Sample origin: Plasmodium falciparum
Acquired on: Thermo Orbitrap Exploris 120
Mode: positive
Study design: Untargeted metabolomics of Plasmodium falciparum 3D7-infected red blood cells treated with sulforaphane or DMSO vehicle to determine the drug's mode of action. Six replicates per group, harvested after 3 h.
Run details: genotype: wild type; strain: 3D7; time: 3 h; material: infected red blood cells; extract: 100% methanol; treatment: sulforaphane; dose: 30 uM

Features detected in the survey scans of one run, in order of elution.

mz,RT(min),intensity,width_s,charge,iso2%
337.899,15.20,1.3e6,8,-,-
123.040,15.20,3.5e5,161,-,-
364.837,15.20,2.1e5,6,-,-
88.076,15.21,1.1e6,85,-,-
105.104,15.21,4.3e5,14,-,-
300.265,15.21,3.7e5,41,-,-
88.112,15.21,3.0e5,17,-,-
104.113,15.21,2.2e5,12,-,-
180.105,15.23,4.3e5,30,-,-
342.855,15.23,3.0e5,8,-,-
227.168,15.23,2.4e5,28,-,-
354.926,15.23,2.0e5,7,-,-
133.097,15.26,8.8e5,3,-,-
104.110,15.26,5.5e5,13,-,-
168.086,15.26,2.2e5,47,-,-
500.408,15.28,2.3e5,28,-,-
234.077,15.32,1.0e6,20,1,-
310.075,15.32,3.9e5,18,-,-
116.071,15.34,1.2e6,9,1,-
115.086,15.34,4.7e5,7,-,-
340.247,15.34,2.1e5,15,-,-
171.113,15.41,1.0e6,61,-,-
262.888,15.43,9.5e5,12,-,-
514.859,15.43,8.5e5,7,-,-
274.959,15.43,3.7e5,9,-,-
278.862,15.43,2.0e5,11,-,-
519.814,15.45,3.2e5,7,-,-
212.089,15.45,2.7e5,25,-,-
212.088,15.48,3.4e5,10,-,-
284.870,15.48,3.0e5,13,-,-
227.169,15.48,2.6e5,31,-,-
453.364,15.51,2.3e5,21,1,-
189.135,15.77,2.5e5,13,-,-
130.086,15.79,2.0e6,10,1,-
434.199,15.79,6.3e5,10,1,8
84.081,15.80,8.8e5,13,1,-
212.089,15.86,2.2e5,26,-,-
72.081,15.91,6.4e5,7,-,-
250.051,15.91,6.2e5,26,1,-
166.089,15.97,1.8e6,4,-,-
72.081,16.02,8.0e5,14,-,-
166.089,16.03,2.0e6,4,-,-
212.089,16.05,2.3e5,11,-,-
118.086,16.13,2.0e6,19,-,-
72.044,16.13,4.4e5,13,-,-
280.121,16.17,2.6e5,35,-,-
166.089,16.20,2.0e6,6,-,-
97.991,16.22,2.4e5,167,-,-
89.071,16.23,1.4e6,105,-,-
104.071,16.26,1.0e6,11,-,-
166.089,16.30,2.1e6,5,-,-
214.091,16.30,1.8e6,77,-,-
171.113,16.31,1.5e6,52,-,-
166.089,16.37,2.0e6,4,-,-
104.071,16.37,1.1e6,15,-,-
212.088,16.39,4.6e5,19,-,-
72.081,16.40,9.0e5,21,1,-
166.089,16.42,2.0e6,30,-,-
88.076,16.43,9.9e5,35,-,-
72.044,16.43,4.5e5,60,-,-
419.295,16.43,3.7e5,79,1,-
375.240,16.43,2.6e5,80,-,-
104.071,16.61,1.1e6,9,1,-
418.291,16.62,1.5e6,84,-,-
88.076,16.62,1.2e6,18,-,-
72.081,16.62,9.6e5,8,-,-
146.081,16.62,2.6e5,106,-,-
175.112,16.62,2.2e5,11,-,-
432.307,16.64,1.9e6,115,-,-
460.338,16.64,3.6e5,91,-,-
70.065,16.65,2.3e5,8,-,-
462.205,16.67,6.0e5,19,1,-
158.092,16.67,4.1e5,19,-,-
130.097,16.67,3.9e5,17,-,-
349.231,16.67,2.8e5,12,-,-
176.116,16.70,9.6e5,19,1,-
72.081,16.70,9.3e5,7,-,-
116.071,16.70,6.0e5,27,-,-
212.090,16.71,6.5e5,8,-,-
175.114,16.71,5.3e5,12,-,-
194.084,16.71,3.5e5,44,-,-
238.115,16.71,2.1e5,17,-,-
597.295,16.73,3.1e5,17,1,-
102.055,16.74,9.1e5,54,-,-
175.114,16.74,4.3e5,15,-,-
197.101,16.74,2.3e5,17,-,-
175.125,16.76,2.3e5,18,-,-
104.071,16.79,1.2e6,5,-,-
72.081,16.82,9.8e5,4,-,-
212.088,16.83,6.7e5,29,-,-
301.179,16.83,2.8e5,53,-,-
128.071,16.85,7.1e5,133,-,-
241.155,16.85,4.0e5,107,-,-
72.081,16.87,1.1e6,17,-,-
102.055,16.87,9.9e5,9,-,-
76.076,16.87,6.5e5,111,-,-
239.139,16.87,6.3e5,111,-,-
97.076,16.87,2.7e5,109,-,-
86.060,16.87,2.6e5,123,-,-
176.128,16.91,2.2e5,25,-,-
87.092,16.99,4.5e5,97,-,-
212.105,17.00,2.7e5,23,-,-
212.088,17.02,7.9e5,19,-,-
299.712,17.02,2.3e5,72,-,-
74.060,17.03,5.5e5,125,-,-
172.097,17.03,2.0e5,102,-,-
166.089,17.05,1.7e6,13,-,-
102.055,17.05,1.1e6,11,-,-
433.310,17.05,4.3e5,119,-,-
122.081,17.07,7.2e5,17,-,-
133.133,17.11,3.4e5,49,-,-
333.151,17.13,2.1e5,82,-,-
166.089,17.14,1.6e6,4,-,-
284.197,17.14,5.1e5,87,1,-
102.055,17.16,1.3e6,5,-,-
88.076,17.16,1.1e6,64,-,-
289.097,17.16,8.0e5,104,-,-
333.169,17.16,2.3e5,30,-,-
122.081,17.17,7.3e5,40,-,-
100.039,17.17,2.7e5,60,-,-
289.093,17.19,4.2e5,94,-,-
166.089,17.22,1.7e6,5,-,-
212.100,17.25,6.7e5,36,-,-
214.099,17.27,7.0e5,80,-,-
166.089,17.30,1.7e6,29,-,-
104.071,17.31,1.2e6,40,-,-
290.089,17.33,7.1e5,105,-,-
95.060,17.39,2.9e5,122,-,-
194.084,17.41,5.4e5,62,-,-
126.055,17.42,2.0e5,77,-,-
213.095,17.44,6.9e5,79,-,-
445.165,17.44,2.2e5,52,-,-
172.116,17.45,2.3e5,94,-,-
212.106,17.47,2.5e5,7,-,-
212.090,17.48,8.9e5,23,-,-
212.102,17.48,8.8e5,51,-,-
550.218,17.50,2.2e5,90,-,-
413.790,17.53,5.3e5,83,-,-
186.124,17.53,4.5e5,103,-,-
213.092,17.53,2.5e5,73,-,-
168.069,17.54,2.5e5,37,-,-
257.153,17.59,1.5e6,67,1,-
212.088,17.59,9.4e5,40,-,-
72.081,17.59,9.4e5,28,-,-
307.212,17.59,6.3e5,24,-,-
212.103,17.59,5.1e5,16,-,-
271.144,17.59,2.7e5,56,-,-
722.292,17.59,2.5e5,8,-,-
614.421,17.61,7.2e5,50,-,-
472.358,17.61,2.3e5,105,-,-
102.055,17.65,1.5e6,37,-,-
234.077,17.65,1.2e6,59,1,-
74.060,17.65,5.4e5,42,-,-
794.322,17.65,3.0e5,5,-,-
250.051,17.67,7.1e5,47,-,-
211.108,17.67,3.4e5,61,-,-
412.797,17.68,4.9e5,26,2,-
166.050,17.68,4.6e5,91,-,-
215.094,17.68,3.6e5,72,-,-
115.123,17.68,2.6e5,20,-,-
268.154,17.70,4.1e5,10,-,-
311.185,17.70,3.8e5,13,-,-
392.228,17.70,2.5e5,10,-,-
226.180,17.71,2.0e6,15,-,-
340.249,17.71,1.2e6,5,1,-
277.180,17.71,7.6e5,8,1,-
295.190,17.71,4.1e5,6,-,-
415.246,17.71,4.1e5,16,-,-
289.249,17.71,3.5e5,8,-,-
356.243,17.71,3.2e5,9,-,-
183.065,17.71,2.4e5,6,-,-
332.207,17.71,2.2e5,6,-,-
239.128,17.73,2.6e5,10,-,-
139.050,17.73,2.5e5,6,-,-
374.254,17.73,2.0e5,9,-,-
756.688,17.74,3.2e5,6,-,-
722.201,17.74,3.0e5,6,-,-
223.097,17.76,9.7e5,12,-,-
244.191,17.76,8.0e5,14,-,-
459.272,17.76,4.5e5,16,-,-
503.298,17.76,4.2e5,25,-,-
420.297,17.76,3.5e5,18,2,-
348.217,17.76,2.8e5,8,-,-
300.265,17.78,8.7e5,8,-,-
547.325,17.78,2.8e5,12,-,-
324.217,17.79,1.5e6,7,1,-
149.023,17.79,1.5e6,11,-,-
323.269,17.79,9.8e5,7,-,-
238.099,17.79,5.0e5,199,-,-
199.169,17.79,4.8e5,7,-,-
388.212,17.79,4.3e5,7,-,-
158.154,17.79,4.2e5,14,-,-
372.066,17.79,4.2e5,10,-,-
374.063,17.79,3.4e5,5,-,-
255.232,17.79,3.3e5,5,-,-
236.164,17.79,3.2e5,11,-,-
205.086,17.79,2.9e5,5,-,-
308.091,17.79,2.3e5,12,-,-
428.276,17.81,1.8e6,7,1,-
192.138,17.81,1.7e6,11,-,-
